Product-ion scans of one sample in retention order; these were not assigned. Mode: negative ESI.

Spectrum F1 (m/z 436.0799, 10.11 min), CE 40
{"ms2": [[268.2364, 199], [267.2338, 999], [185.0214, 28], [167.0106, 97], [110.9841, 57], [78.9578, 63]]}

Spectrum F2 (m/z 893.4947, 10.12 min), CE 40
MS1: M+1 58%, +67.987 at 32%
{"ms2": [[893.4941, 71], [436.2536, 27], [435.2516, 612], [268.2358, 33], [267.2331, 999], [185.0213, 26], [167.0107, 84], [110.9840, 85], [78.9578, 113]]}

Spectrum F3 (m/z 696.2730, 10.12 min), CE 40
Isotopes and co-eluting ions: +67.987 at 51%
{"ms2": [[560.2958, 223], [492.3102, 582], [323.7250, 48], [295.2642, 999], [264.0267, 44], [257.7923, 40], [196.0381, 173], [167.0097, 48], [152.9938, 55], [140.0114, 53], [112.9848, 183], [78.9579, 187]]}

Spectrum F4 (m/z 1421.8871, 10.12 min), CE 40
{"ms2": [[697.0787, 20], [493.3144, 65], [492.3091, 981], [436.2552, 22], [435.2505, 165], [296.2667, 40], [295.2640, 999], [268.2367, 31], [267.2329, 211], [218.7894, 20], [218.7651, 41], [218.7447, 55], [196.0369, 86], [167.0105, 26], [140.0109, 27]]}

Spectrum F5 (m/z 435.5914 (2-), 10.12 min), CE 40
{"ms2": [[268.2364, 69], [267.2332, 999], [185.0210, 24], [167.0106, 101], [110.9840, 68], [78.9578, 72]]}

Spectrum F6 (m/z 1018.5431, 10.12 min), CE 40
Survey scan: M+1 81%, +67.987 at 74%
{"ms2": [[950.5546, 161], [560.3034, 80], [503.2404, 87], [493.3162, 39], [492.3094, 595], [435.2514, 332], [296.2683, 56], [295.2641, 999], [295.2261, 36], [268.2366, 51], [267.2330, 719], [233.2316, 28], [196.0378, 101], [185.0213, 34], [167.0109, 82], [152.9950, 50], [140.0114, 54], [112.9268, 22], [110.9844, 68], [78.9579, 216]]}

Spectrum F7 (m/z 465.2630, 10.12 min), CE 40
{"ms2": [[297.2429, 43], [269.2401, 27], [268.2364, 999], [267.2329, 402], [196.0373, 67], [140.0105, 45], [110.9841, 181], [78.9579, 265]]}

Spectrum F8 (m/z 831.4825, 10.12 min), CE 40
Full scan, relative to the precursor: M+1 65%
{"ms2": [[435.2526, 699], [395.2221, 658], [295.2646, 372], [267.2319, 999], [227.2016, 866], [224.8797, 296], [224.8586, 284], [112.9850, 209], [111.0907, 176], [78.9578, 215]]}

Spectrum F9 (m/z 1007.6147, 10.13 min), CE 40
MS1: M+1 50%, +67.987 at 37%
{"ms2": [[1007.6049, 83], [493.3125, 38], [492.3092, 632], [296.2669, 32], [295.2639, 999], [196.0371, 89], [152.9948, 31], [140.0108, 44], [78.9578, 183]]}

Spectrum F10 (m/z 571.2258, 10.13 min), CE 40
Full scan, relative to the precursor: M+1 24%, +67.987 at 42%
{"ms2": [[503.2379, 245], [436.2558, 24], [435.2515, 566], [268.2361, 39], [267.2328, 999], [185.0212, 25], [167.0105, 131], [112.9844, 52], [110.9841, 65], [78.9579, 105]]}

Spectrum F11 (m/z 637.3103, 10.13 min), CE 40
{"ms2": [[593.3214, 43], [577.2783, 28], [575.3080, 155], [490.2986, 33], [464.2798, 77], [421.2367, 305], [268.2352, 46], [267.2323, 308], [152.9948, 999], [130.9433, 42], [115.9194, 66], [96.9681, 54], [78.9578, 704]]}

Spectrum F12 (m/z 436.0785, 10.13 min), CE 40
{"ms2": [[268.2363, 367], [267.2333, 999], [185.0210, 28], [167.0105, 120], [110.9840, 122], [78.9578, 165]]}

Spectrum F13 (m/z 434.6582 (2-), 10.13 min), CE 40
{"ms2": [[267.2330, 999], [219.0427, 25], [185.0217, 25], [167.0106, 85], [110.9839, 54], [78.9577, 43]]}

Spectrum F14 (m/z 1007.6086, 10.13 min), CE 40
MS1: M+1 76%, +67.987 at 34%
{"ms2": [[1007.6033, 103], [493.3146, 35], [492.3093, 701], [296.2671, 39], [295.2639, 999], [214.0477, 22], [196.0372, 90], [152.9951, 36], [140.0107, 57], [78.9578, 178]]}

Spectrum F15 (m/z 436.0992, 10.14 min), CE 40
{"ms2": [[268.2365, 999], [267.2328, 403], [185.0212, 25], [167.0105, 105], [110.9840, 146], [78.9578, 237]]}

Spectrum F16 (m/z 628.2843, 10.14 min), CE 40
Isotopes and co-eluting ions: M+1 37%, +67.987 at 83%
{"ms2": [[561.2984, 23], [560.2975, 157], [492.3095, 619], [309.7469, 21], [296.2669, 34], [295.2639, 999], [267.2340, 34], [256.2371, 25], [221.1076, 22], [217.7553, 23], [196.0368, 115], [152.9952, 70], [140.0105, 45], [112.9847, 43], [78.9578, 204]]}

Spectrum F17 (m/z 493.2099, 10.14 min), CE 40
{"ms2": [[297.2707, 22], [296.2675, 999], [295.2640, 321], [197.0404, 24], [196.0374, 84], [152.9952, 21], [140.0106, 51], [78.9578, 177]]}

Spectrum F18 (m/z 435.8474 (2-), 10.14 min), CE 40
{"ms2": [[268.2361, 164], [267.2330, 999], [185.0213, 25], [167.0105, 97], [110.9840, 70], [78.9578, 76]]}

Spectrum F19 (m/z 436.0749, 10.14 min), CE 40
{"ms2": [[268.2365, 317], [267.2340, 999], [185.0212, 29], [167.0106, 110], [110.9840, 79], [78.9578, 115]]}

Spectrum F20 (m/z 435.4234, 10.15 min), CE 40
{"ms2": [[268.2360, 53], [267.2330, 999], [185.0211, 21], [167.0105, 99], [110.9840, 76], [78.9578, 99]]}

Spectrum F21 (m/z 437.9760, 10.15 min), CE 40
{"ms2": [[270.2422, 81], [269.2392, 999], [268.2363, 514], [267.2328, 552], [185.0205, 26], [169.0147, 40], [168.0138, 42], [167.0104, 99], [112.9882, 31], [110.9840, 107], [80.9620, 30], [78.9578, 161]]}

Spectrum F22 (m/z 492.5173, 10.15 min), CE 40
{"ms2": [[296.2666, 44], [295.2640, 999], [218.1540, 35], [196.0372, 89], [140.0107, 51], [78.9578, 140]]}

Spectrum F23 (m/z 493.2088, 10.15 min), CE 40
{"ms2": [[297.2704, 21], [296.2673, 999], [295.2639, 398], [197.0417, 26], [196.0372, 91], [152.9946, 26], [140.0106, 66], [78.9578, 201]]}

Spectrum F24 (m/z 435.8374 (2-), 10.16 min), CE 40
{"ms2": [[268.2361, 179], [267.2329, 999], [185.0211, 23], [167.0105, 97], [110.9839, 72], [78.9577, 88]]}

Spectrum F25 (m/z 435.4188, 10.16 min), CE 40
{"ms2": [[268.2362, 40], [267.2330, 999], [185.0210, 22], [167.0104, 88], [110.9840, 69], [78.9577, 91]]}

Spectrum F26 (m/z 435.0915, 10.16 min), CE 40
{"ms2": [[268.2364, 25], [267.2330, 999], [185.0214, 22], [167.0105, 90], [110.9839, 76], [78.9578, 99]]}

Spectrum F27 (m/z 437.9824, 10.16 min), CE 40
{"ms2": [[270.2419, 81], [269.2392, 999], [268.2362, 503], [267.2328, 545], [218.7839, 28], [169.0144, 45], [168.0141, 33], [167.0105, 85], [112.9882, 32], [110.9840, 106], [80.9620, 31], [78.9578, 164]]}

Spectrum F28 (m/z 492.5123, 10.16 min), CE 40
{"ms2": [[296.2676, 40], [295.2640, 999], [214.0475, 23], [196.0372, 85], [140.0106, 49], [78.9578, 149]]}

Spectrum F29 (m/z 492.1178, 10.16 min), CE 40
{"ms2": [[295.2639, 999], [196.0371, 77], [140.0104, 42], [78.9578, 137]]}

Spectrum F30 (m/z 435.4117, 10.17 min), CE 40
{"ms2": [[268.2364, 41], [267.2330, 999], [185.0207, 28], [167.0105, 94], [110.9839, 72], [78.9578, 105]]}

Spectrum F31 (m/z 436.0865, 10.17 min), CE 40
{"ms2": [[268.2362, 211], [267.2336, 999], [185.0211, 27], [167.0105, 97], [110.9840, 69], [78.9578, 77]]}

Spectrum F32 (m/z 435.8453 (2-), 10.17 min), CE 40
{"ms2": [[268.2361, 112], [267.2330, 999], [185.0213, 22], [167.0105, 100], [110.9840, 73], [78.9578, 72]]}

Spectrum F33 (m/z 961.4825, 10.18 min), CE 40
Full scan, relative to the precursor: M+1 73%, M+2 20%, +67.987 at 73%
{"ms2": [[893.4913, 96], [503.2376, 127], [436.2542, 28], [435.2513, 470], [268.2361, 39], [267.2328, 999], [218.7576, 24], [185.0207, 25], [167.0104, 110], [110.9840, 85], [78.9578, 112]]}

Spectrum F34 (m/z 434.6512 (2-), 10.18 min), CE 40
{"ms2": [[267.2329, 999], [218.7532, 28], [167.0106, 90], [110.9839, 46], [78.9578, 52]]}

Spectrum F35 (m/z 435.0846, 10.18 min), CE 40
{"ms2": [[268.2368, 21], [267.2330, 999], [185.0213, 25], [167.0105, 85], [110.9840, 72], [78.9578, 85]]}

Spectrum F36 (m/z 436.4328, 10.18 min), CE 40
{"ms2": [[269.2396, 27], [268.2365, 999], [267.2328, 260], [185.0213, 21], [167.0104, 94], [110.9840, 79], [78.9578, 116]]}

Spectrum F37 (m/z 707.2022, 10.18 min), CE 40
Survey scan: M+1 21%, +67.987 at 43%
{"ms2": [[697.0474, 21], [503.2385, 436], [457.2306, 25], [435.2517, 280], [335.2259, 24], [267.2327, 999], [265.9929, 24], [258.9062, 21], [234.9984, 30], [234.7995, 22], [218.2000, 212], [185.0203, 25], [180.9715, 41], [167.0104, 169], [152.9932, 22], [120.0165, 25], [115.9196, 43], [112.9844, 351], [110.9837, 73], [78.9577, 112]]}

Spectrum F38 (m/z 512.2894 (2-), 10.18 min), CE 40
{"ms2": [[757.3448, 133], [724.4424, 35], [696.6086, 35], [603.3442, 60], [512.2883, 185], [387.1739, 57], [283.2598, 31], [268.2363, 90], [267.2327, 999], [224.8783, 41], [218.2094, 95], [218.1734, 84], [152.9949, 289], [145.0850, 28], [96.9586, 39], [78.9577, 136], [71.5760, 31]]}

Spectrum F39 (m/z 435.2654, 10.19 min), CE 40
{"ms2": [[268.2362, 30], [267.2330, 999], [185.0207, 23], [167.0105, 96], [110.9840, 64], [78.9578, 79]]}

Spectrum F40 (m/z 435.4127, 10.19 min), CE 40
{"ms2": [[268.2362, 62], [267.2329, 999], [185.0211, 22], [167.0104, 90], [110.9840, 64], [78.9578, 87]]}

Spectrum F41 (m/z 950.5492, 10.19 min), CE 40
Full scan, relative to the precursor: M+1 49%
{"ms2": [[950.5477, 101], [493.3175, 42], [492.3091, 722], [436.2574, 31], [435.2513, 397], [433.5067, 20], [296.2679, 32], [295.2639, 999], [295.2254, 35], [268.2366, 36], [267.2327, 655], [255.2320, 25], [196.0375, 112], [167.0111, 73], [152.9954, 39], [140.0105, 62], [110.9844, 34], [78.9578, 312]]}

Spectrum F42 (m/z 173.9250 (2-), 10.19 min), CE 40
{"ms2": [[303.4513, 59], [160.9758, 70], [146.9599, 999], [118.9648, 230], [117.9267, 32], [116.9272, 528], [115.9194, 480], [114.2572, 31], [106.2093, 26], [100.9320, 44], [99.9246, 536], [91.4500, 34], [86.9710, 24], [85.9664, 32], [73.0176, 25]]}

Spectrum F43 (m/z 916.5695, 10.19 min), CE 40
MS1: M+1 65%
{"ms2": [[755.0709, 46], [492.3117, 118], [480.3091, 988], [458.8528, 43], [435.2502, 384], [423.2525, 53], [376.7741, 46], [283.2957, 71], [283.2636, 999], [268.2365, 75], [267.2617, 61], [267.2327, 585], [255.2337, 65], [218.7971, 47], [218.7721, 75], [218.7524, 137], [196.0375, 133], [167.0100, 71], [140.0111, 76], [110.9836, 41], [85.0420, 38], [78.9577, 345]]}

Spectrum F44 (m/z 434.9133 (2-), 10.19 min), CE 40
{"ms2": [[267.2330, 999], [185.0207, 23], [167.0105, 86], [110.9839, 58], [78.9577, 60]]}

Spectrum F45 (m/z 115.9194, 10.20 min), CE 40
{"ms2": [[115.9196, 999], [100.9245, 15], [99.9245, 290]]}

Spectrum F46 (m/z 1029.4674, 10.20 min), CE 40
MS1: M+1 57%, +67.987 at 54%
{"ms2": [[893.4967, 83], [725.4784, 23], [503.2387, 229], [435.2511, 450], [268.2357, 43], [267.2327, 999], [218.7443, 39], [185.0216, 33], [167.0101, 99], [112.9846, 32], [110.9838, 73], [78.9577, 136]]}

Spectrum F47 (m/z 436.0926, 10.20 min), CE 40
{"ms2": [[268.2362, 330], [267.2332, 999], [185.0212, 27], [167.0105, 118], [110.9840, 116], [78.9578, 154]]}

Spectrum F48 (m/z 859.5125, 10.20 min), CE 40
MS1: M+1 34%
{"ms2": [[734.0410, 39], [704.6288, 53], [696.8950, 43], [436.2562, 59], [435.2509, 750], [423.2523, 591], [421.2379, 43], [396.3453, 43], [268.2348, 68], [267.2328, 965], [255.2326, 999], [242.2303, 41], [218.2026, 477], [185.0222, 45], [167.0102, 99], [152.9945, 108], [110.9836, 129], [78.9577, 320]]}

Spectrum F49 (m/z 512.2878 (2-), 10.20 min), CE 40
{"ms2": [[757.3408, 125], [673.0473, 25], [603.3425, 31], [512.2883, 196], [385.8187, 27], [268.2372, 83], [267.2655, 47], [267.2325, 999], [218.7577, 34], [218.7350, 104], [218.7124, 101], [218.6825, 28], [218.2588, 28], [218.2236, 42], [218.1870, 112], [210.8974, 26], [152.9947, 294], [112.5076, 25], [102.9553, 27], [96.9684, 26], [96.9593, 33], [78.9578, 99]]}

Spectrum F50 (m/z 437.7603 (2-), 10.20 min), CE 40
{"ms2": [[270.2416, 48], [269.2391, 999], [268.2363, 477], [267.2328, 567], [185.0215, 21], [169.0149, 53], [168.0137, 38], [167.0104, 98], [112.9881, 23], [110.9840, 91], [80.9620, 21], [78.9578, 107]]}

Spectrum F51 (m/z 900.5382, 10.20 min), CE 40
{"ms2": [[829.3082, 35], [694.6428, 34], [464.2781, 532], [435.2492, 156], [299.1242, 32], [268.2357, 48], [267.2325, 999], [267.2041, 24], [218.7683, 79], [218.7477, 108], [107.9475, 37], [78.9578, 125]]}

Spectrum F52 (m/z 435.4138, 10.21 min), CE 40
{"ms2": [[268.2364, 40], [267.2330, 999], [185.0210, 23], [167.0105, 92], [110.9840, 70], [78.9578, 96]]}

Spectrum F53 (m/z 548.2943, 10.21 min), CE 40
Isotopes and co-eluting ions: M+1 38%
{"ms2": [[548.2977, 273], [516.9100, 51], [480.3097, 630], [370.2762, 40], [295.2644, 55], [292.0584, 65], [283.2637, 999], [268.2357, 35], [267.2337, 156], [255.2323, 387], [250.7753, 36], [224.8869, 48], [224.8636, 60], [218.0281, 84], [217.9890, 169], [217.9482, 43], [196.0374, 106], [152.9944, 213], [140.0103, 64], [78.9578, 296]]}

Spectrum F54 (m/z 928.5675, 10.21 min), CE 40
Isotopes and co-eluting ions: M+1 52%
{"ms2": [[909.3037, 29], [714.9260, 26], [493.3185, 53], [492.3092, 999], [435.2505, 322], [384.9329, 25], [318.3416, 29], [296.2691, 27], [295.2638, 971], [267.2328, 463], [218.0097, 316], [214.0471, 25], [196.0369, 65], [167.0104, 39], [152.9945, 32], [140.0108, 39], [133.8804, 25], [112.9845, 42], [110.9841, 31], [78.9577, 235]]}

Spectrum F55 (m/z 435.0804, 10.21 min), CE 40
{"ms2": [[267.2328, 999], [217.8300, 43], [185.0212, 22], [167.0105, 88], [110.9839, 65], [78.9578, 105]]}

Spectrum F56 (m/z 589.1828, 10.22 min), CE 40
{"ms2": [[384.9333, 28], [316.9474, 254], [281.2490, 89], [250.9414, 49], [248.9855, 34], [248.9597, 465], [224.8830, 32], [217.8596, 31], [217.8219, 135], [217.7843, 42], [217.7499, 24], [180.9718, 181], [179.8919, 27], [152.9945, 158], [130.9429, 671], [115.9194, 885], [112.9843, 999], [100.9324, 247], [85.9621, 23], [78.9579, 92]]}

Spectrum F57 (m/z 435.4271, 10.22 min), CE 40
{"ms2": [[268.2360, 75], [267.2331, 999], [185.0212, 24], [167.0105, 91], [110.9840, 71], [78.9578, 83]]}

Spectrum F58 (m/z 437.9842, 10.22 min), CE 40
{"ms2": [[270.2420, 73], [269.2392, 999], [268.2363, 499], [267.2329, 497], [218.7811, 32], [169.0147, 46], [168.0140, 42], [167.0105, 83], [112.9879, 27], [110.9839, 112], [80.9623, 36], [78.9578, 152]]}

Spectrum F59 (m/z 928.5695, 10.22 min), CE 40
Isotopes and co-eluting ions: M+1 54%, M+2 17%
{"ms2": [[791.1514, 39], [565.4841, 35], [492.3880, 55], [492.3100, 872], [435.2505, 317], [295.2994, 61], [295.2636, 999], [267.2326, 407], [217.8914, 342], [217.8658, 87], [196.0371, 79], [167.0086, 42], [112.9843, 75], [78.9577, 194]]}

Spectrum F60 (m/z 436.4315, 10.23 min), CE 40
{"ms2": [[269.2394, 52], [268.2365, 999], [267.2328, 271], [185.0211, 22], [167.0104, 88], [110.9840, 79], [78.9578, 110]]}

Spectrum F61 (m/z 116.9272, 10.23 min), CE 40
{"ms2": [[116.9276, 999], [101.9230, 5], [100.9247, 49], [99.9246, 190]]}

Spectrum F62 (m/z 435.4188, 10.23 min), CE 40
{"ms2": [[268.2362, 46], [267.2331, 999], [185.0212, 23], [167.0105, 90], [110.9839, 74], [78.9578, 94]]}

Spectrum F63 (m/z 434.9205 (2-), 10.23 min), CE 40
{"ms2": [[268.2360, 29], [267.2330, 999], [167.0104, 93], [110.9839, 61], [78.9578, 66]]}

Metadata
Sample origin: Edwardsiella tarda
MS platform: Agilent 6470A
Preparation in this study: Cells grown in M9 with or without Arg for 5 h, quenched in cold methanol, extracted with methanol, dried, redissolved in 80% methanol; Vanquish UHPLC with C18 column, Orbitrap MS, Compound Discoverer.
Sample: time: 5 h; treatment: control (no arginine); strain: ATCC 15947; medium: M9 minimal medium; material: Bacterial cells
Project: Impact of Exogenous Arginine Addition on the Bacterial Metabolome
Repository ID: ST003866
